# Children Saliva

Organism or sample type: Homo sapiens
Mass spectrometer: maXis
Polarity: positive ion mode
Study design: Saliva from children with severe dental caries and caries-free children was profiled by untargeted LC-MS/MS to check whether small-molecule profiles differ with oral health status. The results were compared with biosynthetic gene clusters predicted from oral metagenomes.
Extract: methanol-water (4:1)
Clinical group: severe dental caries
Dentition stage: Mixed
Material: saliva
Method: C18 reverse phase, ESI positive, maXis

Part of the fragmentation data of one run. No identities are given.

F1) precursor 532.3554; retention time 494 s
strong (>30%): 249.0670 305.1307 361.1931 417.2550 473.3189
medium (5-30%): 306.1378 362.1969 418.2565 474.3210 495.3009

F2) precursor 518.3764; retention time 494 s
strong (>30%): 305.1351 361.1923 417.2508 473.3184 474.3220 518.3774
medium (5-30%): 249.0659 362.1933 418.2599 475.3321

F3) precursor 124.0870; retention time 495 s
strong (>30%): 124.0863
weak (<5%): 115.9652

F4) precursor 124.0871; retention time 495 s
strong (>30%): 124.0873
medium (5-30%): 123.0902
weak (<5%): 123.0631 124.0319 124.1159

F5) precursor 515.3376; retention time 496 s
strong (>30%): 515.3343
weak (<5%): 195.1391 249.0651 328.1950 361.1917 417.2534 495.3655 499.2431 513.3035 513.3989

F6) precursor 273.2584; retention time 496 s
strong (>30%): 163.1444 191.1848 273.2549
medium (5-30%): 151.0897 165.1545 203.1774 205.2059 229.1031 255.2375 256.2653

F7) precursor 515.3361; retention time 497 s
strong (>30%): 347.1752 459.3014 515.3341
medium (5-30%): 235.0495 291.1155 403.2409 460.3027 513.3567
weak (<5%): 495.3714 512.3410

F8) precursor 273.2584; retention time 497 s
strong (>30%): 147.1126 149.1348 163.1514 273.2607
medium (5-30%): 109.1020 109.1503 111.0958 177.1609 191.0860 232.1167

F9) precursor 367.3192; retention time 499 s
strong (>30%): 367.3177
medium (5-30%): 123.1192 137.1349 151.1414 183.1179 201.1479 261.2592 272.1054 365.3095
weak (<5%): 331.3302

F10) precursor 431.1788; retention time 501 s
strong (>30%): 431.1777
medium (5-30%): 401.1324 415.1454 416.1514
weak (<5%): 374.1094 399.1130 400.1207 402.1323 417.1610 418.1531

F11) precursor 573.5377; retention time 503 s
strong (>30%): 123.1183 571.4008 573.5382
medium (5-30%): 99.0820 229.1930 236.1382 314.2637 500.4479 501.4526 502.4580

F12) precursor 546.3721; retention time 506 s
strong (>30%): 375.2068 431.2681 487.3283 488.3394
medium (5-30%): 120.9925 263.0800 319.1432 376.2048 432.2766 489.2880

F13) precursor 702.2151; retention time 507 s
strong (>30%): 223.0631 355.0687 356.0696 371.1021 372.0999 429.0883 445.1198
medium (5-30%): 266.9991 281.0486 299.0666

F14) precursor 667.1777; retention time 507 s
strong (>30%): 341.0197 355.0738 356.0681 359.0280 429.0891 430.0893 431.0911
medium (5-30%): 225.0428 239.0928 324.9866

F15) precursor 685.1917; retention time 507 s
strong (>30%): 223.0640 267.0002 282.0488 285.0065 341.0167 355.0711 371.0996 372.1091 429.0898 445.1227

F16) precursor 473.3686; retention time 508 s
strong (>30%): 80.9492 165.1664 171.0141 225.1603 264.0926 409.3006 435.3243 455.3481 471.3633
medium (5-30%): 133.0880

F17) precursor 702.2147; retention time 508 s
strong (>30%): 281.0515 341.0169 371.1039 429.0916 445.1233 446.1223 447.1125
medium (5-30%): 298.0807 299.0544 355.0692

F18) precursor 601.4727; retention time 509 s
strong (>30%): 601.4673
medium (5-30%): 117.0889 164.9845 178.9958 180.9980 194.9956 541.4240 583.4433 598.3273 599.5421

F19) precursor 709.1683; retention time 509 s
strong (>30%): 707.1695
medium (5-30%): 101.0598 137.1296 215.1710 288.0761 391.3086 423.1427 461.2776 467.3527 593.4464

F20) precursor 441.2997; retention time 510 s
strong (>30%): 441.3025
medium (5-30%): 120.9923 381.1179 402.3300 403.3790 421.3733 424.4361 425.4150 439.2927 439.3432

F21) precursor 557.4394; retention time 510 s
strong (>30%): 163.0737 239.1274 283.1500 419.3544 449.3627 525.4077 557.4443
medium (5-30%): 207.0963 428.3301 555.4501

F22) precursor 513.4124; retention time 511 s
strong (>30%): 513.4085
medium (5-30%): 99.0791 109.1009 175.0160 246.0908 251.2038 261.1425 327.2049 511.3404 511.3924

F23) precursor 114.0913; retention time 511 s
strong (>30%): 114.0915
medium (5-30%): 86.0615

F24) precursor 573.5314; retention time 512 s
strong (>30%): 573.5347
medium (5-30%): 123.1168 158.0590 197.1933 249.1697 500.4388 503.4663 513.3444 535.3268 536.3414

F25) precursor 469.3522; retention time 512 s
strong (>30%): 183.1694 189.1650 241.1839 245.0946 246.1123 301.1508 369.2755 429.3663 448.4682 467.3982

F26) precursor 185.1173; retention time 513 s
strong (>30%): 84.0562 114.9549 125.1025 139.1406 143.9556 185.1184

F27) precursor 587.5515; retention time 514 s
strong (>30%): 587.5546
medium (5-30%): 222.2236 291.2067 300.2393 371.2344 431.3822 448.4122 514.4655 515.4740 584.3749

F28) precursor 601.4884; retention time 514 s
strong (>30%): 179.0004 194.9973 601.4835
medium (5-30%): 180.0003 180.9774 210.9887 321.0371 475.3028 599.4293 599.5453

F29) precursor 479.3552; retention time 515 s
strong (>30%): 221.1366 479.3569
medium (5-30%): 165.0738 183.0828 222.1377 239.1453 241.2148 293.1566
weak (<5%): 441.3165 477.3517

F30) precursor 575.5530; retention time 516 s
strong (>30%): 123.1154 573.5418 575.5497
medium (5-30%): 319.2207 436.4288 500.4503 502.4659 503.4635 572.5284 573.4889

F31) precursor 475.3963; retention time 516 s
strong (>30%): 120.9936 239.1121 475.3991
medium (5-30%): 111.1162 169.1656 171.0067 239.2022 252.1604 372.2758 431.3320

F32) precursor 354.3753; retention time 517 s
strong (>30%): 352.3566 354.3761
medium (5-30%): 83.0850 123.1154 125.1236 203.1616 211.1145 227.1734 313.3151 325.3350

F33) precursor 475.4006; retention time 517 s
strong (>30%): 475.3970
medium (5-30%): 125.1317 179.1810 239.1089 269.2173 391.3239 407.3054 457.4022 473.3652 473.4225

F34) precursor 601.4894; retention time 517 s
strong (>30%): 179.0013 601.4833
medium (5-30%): 162.9712 179.9967 194.9972 213.0087 228.9988 281.0795 562.9754 599.4296

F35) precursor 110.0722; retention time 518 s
strong (>30%): 110.0723
medium (5-30%): 99.5102

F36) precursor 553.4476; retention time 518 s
strong (>30%): 175.1336 279.2344 371.1040 535.4401 536.4382 550.6215 551.6364
medium (5-30%): 281.0541 353.2710 354.2841

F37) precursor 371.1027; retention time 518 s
strong (>30%): 101.0593 267.0038 285.0094 351.3523 352.3703 353.3343 354.3457 355.0789 357.0724 369.3420

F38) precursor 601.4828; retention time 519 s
strong (>30%): 601.4899
medium (5-30%): 124.0907 164.9859 196.9756 197.0049 210.9874 214.0083 541.3864 598.4968 599.3441

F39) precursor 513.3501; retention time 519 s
strong (>30%): 137.1289 153.1626 291.0746 307.1205 329.1695 401.2284 457.2830 459.2748 511.3801 513.3546

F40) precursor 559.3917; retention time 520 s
strong (>30%): 317.1277 373.1931 429.2502 485.3174 541.3759
medium (5-30%): 123.1136 169.2141 486.3223 515.3212 543.3920

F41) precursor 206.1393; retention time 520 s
strong (>30%): 188.1286 206.1361
medium (5-30%): 96.0519 147.0678 168.0236

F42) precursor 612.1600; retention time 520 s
strong (>30%): 207.0279 223.0630 297.0804 355.0843
medium (5-30%): 129.1292 138.0718 267.0005 281.0496 283.0434 286.0082

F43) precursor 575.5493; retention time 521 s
strong (>30%): 573.5393 575.5544
medium (5-30%): 500.4442 502.4653 503.4645 517.3405 530.3900 557.4518 563.0822 573.4731

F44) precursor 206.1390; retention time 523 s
strong (>30%): 206.1368
medium (5-30%): 152.1005 164.1012 165.0932 188.1407

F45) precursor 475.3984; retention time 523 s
strong (>30%): 135.1130 217.1629 239.1107 293.2823 417.2408 421.2224 459.4297 459.4586 473.3331 473.3891

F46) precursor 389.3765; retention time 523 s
strong (>30%): 95.0852 112.1186 177.0917 205.1923 211.0843 223.0571 257.2190 283.1478 371.3726 387.3403

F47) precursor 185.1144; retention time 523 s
strong (>30%): 185.1113
medium (5-30%): 130.0510 158.1158 161.9703
weak (<5%): 181.9620

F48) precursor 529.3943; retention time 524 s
strong (>30%): 99.0833 104.9989 111.1251 123.0147 241.2166 290.3148 291.2018 363.2146 527.3699 527.4167

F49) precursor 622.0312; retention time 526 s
strong (>30%): 622.0271
medium (5-30%): 248.9227 399.1380 477.9879 533.4611
weak (<5%): 110.0665 316.2280 475.9784 511.2627 619.3828

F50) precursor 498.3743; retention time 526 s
strong (>30%): 159.0195 215.0824 271.1456 439.3330
medium (5-30%): 216.0869 440.3325
weak (<5%): 272.1493 289.1519 312.1714 383.2699

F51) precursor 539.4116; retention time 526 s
strong (>30%): 101.0708 281.2917 282.2785 537.5316 539.4085
medium (5-30%): 299.1974 299.3062 429.2473 486.3174 537.3893

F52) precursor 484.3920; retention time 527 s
strong (>30%): 202.0320 215.0803 271.1385
medium (5-30%): 101.0588 121.0957 149.1336 203.0379 323.0095 341.1674 427.3487

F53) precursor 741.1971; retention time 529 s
strong (>30%): 281.0510 299.0611 359.0294 429.0869 503.1078
medium (5-30%): 239.0944 341.0122 355.0705 504.1072 505.1031

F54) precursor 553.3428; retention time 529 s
strong (>30%): 257.2112 497.2769 498.2759 537.4545 550.6238 551.6325
medium (5-30%): 95.0844 282.2822 355.2868 356.2805

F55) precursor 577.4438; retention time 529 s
strong (>30%): 575.5495 577.4427
medium (5-30%): 251.0460 308.1084 363.1612 364.1703 419.2364 475.2988 502.4596 520.3575

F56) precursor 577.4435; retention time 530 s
strong (>30%): 575.5513 577.4485
medium (5-30%): 85.0928 123.0107 123.1202 179.1740 238.1900 252.9824 366.1837 539.4552

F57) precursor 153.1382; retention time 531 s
strong (>30%): 153.1365
weak (<5%): 134.9278

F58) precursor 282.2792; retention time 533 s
strong (>30%): 282.2757
medium (5-30%): 109.1015 125.1345 139.1458 221.0919 223.2404 240.2639 242.2499 247.2342

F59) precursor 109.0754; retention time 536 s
strong (>30%): 109.0765
medium (5-30%): 92.0475

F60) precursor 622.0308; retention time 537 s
strong (>30%): 622.0302
medium (5-30%): 540.0022
weak (<5%): 114.0912 269.9360 392.2151 455.9851 456.1704 475.9963 558.0157 620.4787
